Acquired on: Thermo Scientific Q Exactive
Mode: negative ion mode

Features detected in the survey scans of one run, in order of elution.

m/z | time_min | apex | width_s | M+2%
333.109 | 5.96 | 4.4e4 | 58 | -
371.101 | 6.04 | 6.6e4 | 29 | -
335.125 | 6.06 | 1.1e5 | 30 | -
226.004 | 6.06 | 5.1e4 | 84 | -
236.033 | 6.06 | 4.5e4 | 22 | -
222.010 | 6.09 | 8.4e4 | 85 | -
157.998 | 6.16 | 4.2e4 | 54 | -
330.481 | 6.31 | 3.4e5 | 25 | -
278.054 | 6.31 | 4.2e4 | 84 | -
223.054 | 6.31 | 3.8e4 | 84 | -
125.946 | 6.36 | 3.2e5 | 31 | -
173.072 | 6.36 | 1.1e5 | 19 | -
106.041 | 6.41 | 1.0e5 | 10 | -
168.135 | 6.45 | 2.5e5 | 7 | -
150.114 | 6.45 | 8.0e4 | 6 | -
219.140 | 6.45 | 5.1e4 | 15 | -
204.136 | 6.45 | 5.0e4 | 10 | -
834.011 | 6.45 | 3.6e4 | 26 | -
121.053 | 6.50 | 8.2e4 | 30 | -
345.126 | 6.55 | 5.4e4 | 17 | -
167.997 | 6.57 | 2.7e5 | 12 | -
108.045 | 6.57 | 2.0e5 | 38 | -
227.087 | 6.57 | 1.5e5 | 17 | -
169.064 | 6.57 | 9.2e4 | 23 | -
149.997 | 6.57 | 8.4e4 | 23 | -
360.120 | 6.57 | 6.0e4 | 32 | -
120.045 | 6.57 | 6.0e4 | 40 | -
123.064 | 6.57 | 5.8e4 | 33 | -
620.001 | 6.57 | 3.9e4 | 26 | -
167.054 | 6.60 | 1.3e5 | 36 | -
330.156 | 6.60 | 1.2e5 | 42 | -
309.171 | 6.60 | 4.5e4 | 46 | -
167.996 | 6.62 | 1.8e5 | 17 | -
221.154 | 6.62 | 1.5e5 | 36 | -
203.042 | 6.62 | 1.2e5 | 17 | -
332.153 | 6.62 | 4.4e4 | 40 | -
168.135 | 6.65 | 2.3e5 | 9 | -
219.139 | 6.65 | 7.7e4 | 10 | -
140.922 | 6.69 | 4.6e4 | 49 | -
331.149 | 6.72 | 2.0e5 | 43 | -
218.933 | 6.72 | 1.1e5 | 35 | -
151.062 | 6.72 | 7.3e4 | 54 | -
117.038 | 6.72 | 6.2e4 | 40 | -
172.048 | 6.72 | 4.5e4 | 91 | -
225.051 | 6.72 | 3.7e4 | 90 | -
236.105 | 6.74 | 2.2e5 | 38 | -
89.043 | 6.74 | 1.7e5 | 42 | -
213.051 | 6.74 | 1.2e5 | 39 | -
211.036 | 6.74 | 8.7e4 | 40 | -
136.040 | 6.74 | 5.9e4 | 49 | -
220.147 | 6.74 | 5.4e4 | 45 | -
121.032 | 6.79 | 2.0e5 | 45 | -
89.035 | 6.79 | 4.2e4 | 57 | -
147.012 | 6.79 | 4.0e4 | 16 | -
242.078 | 6.81 | 4.6e4 | 58 | -
242.042 | 6.81 | 4.1e4 | 35 | -
149.998 | 6.81 | 4.1e4 | 17 | -
135.048 | 6.84 | 5.6e4 | 43 | -
70.927 | 6.84 | 4.5e4 | 51 | -
158.126 | 6.84 | 3.9e4 | 58 | -
217.030 | 6.86 | 3.7e4 | 46 | -
92.034 | 6.89 | 3.8e5 | 45 | -
173.004 | 6.89 | 2.1e5 | 22 | -
187.039 | 6.89 | 1.9e5 | 65 | -
221.041 | 6.89 | 1.4e5 | 46 | -
219.140 | 6.89 | 1.2e5 | 17 | -
189.036 | 6.89 | 5.9e4 | 55 | -
782.338 | 6.89 | 4.8e4 | 23 | -
221.139 | 6.89 | 3.7e4 | 40 | -
481.987 | 6.89 | 3.6e4 | 12 | -
220.031 | 6.91 | 2.9e5 | 42 | -
325.008 | 6.91 | 4.1e4 | 46 | -
74.024 | 6.93 | 3.3e5 | 43 | -
179.094 | 6.93 | 4.7e4 | 16 | -
375.114 | 6.93 | 3.8e4 | 35 | -
593.500 | 6.96 | 3.7e4 | 13 | -
223.038 | 6.98 | 4.0e4 | 43 | -
173.004 | 7.01 | 2.1e5 | 7 | -
219.141 | 7.01 | 1.1e5 | 17 | -
165.055 | 7.01 | 1.0e5 | 9 | -
182.057 | 7.01 | 8.6e4 | 45 | -
215.070 | 7.01 | 4.4e4 | 19 | -
159.025 | 7.01 | 3.6e4 | 26 | -
179.035 | 7.03 | 1.2e5 | 10 | -
274.048 | 7.03 | 8.3e4 | 7 | -
328.168 | 7.03 | 6.9e4 | 48 | -
108.057 | 7.03 | 4.4e4 | 16 | -
309.088 | 7.03 | 4.2e4 | 7 | -
137.083 | 7.06 | 1.9e5 | 14 | -
135.020 | 7.06 | 9.1e4 | 7 | -
296.617 | 7.06 | 7.8e4 | 7 | -
225.099 | 7.06 | 5.3e4 | 12 | -
220.929 | 7.06 | 3.7e4 | 39 | -
149.024 | 7.08 | 2.1e5 | 58 | -
391.070 | 7.08 | 1.5e5 | 14 | -
885.548 | 7.08 | 1.4e5 | 6 | -
327.181 | 7.08 | 1.1e5 | 6 | -
91.030 | 7.08 | 7.8e4 | 6 | -
393.067 | 7.08 | 4.8e4 | 14 | -
241.030 | 7.10 | 1.1e5 | 12 | -
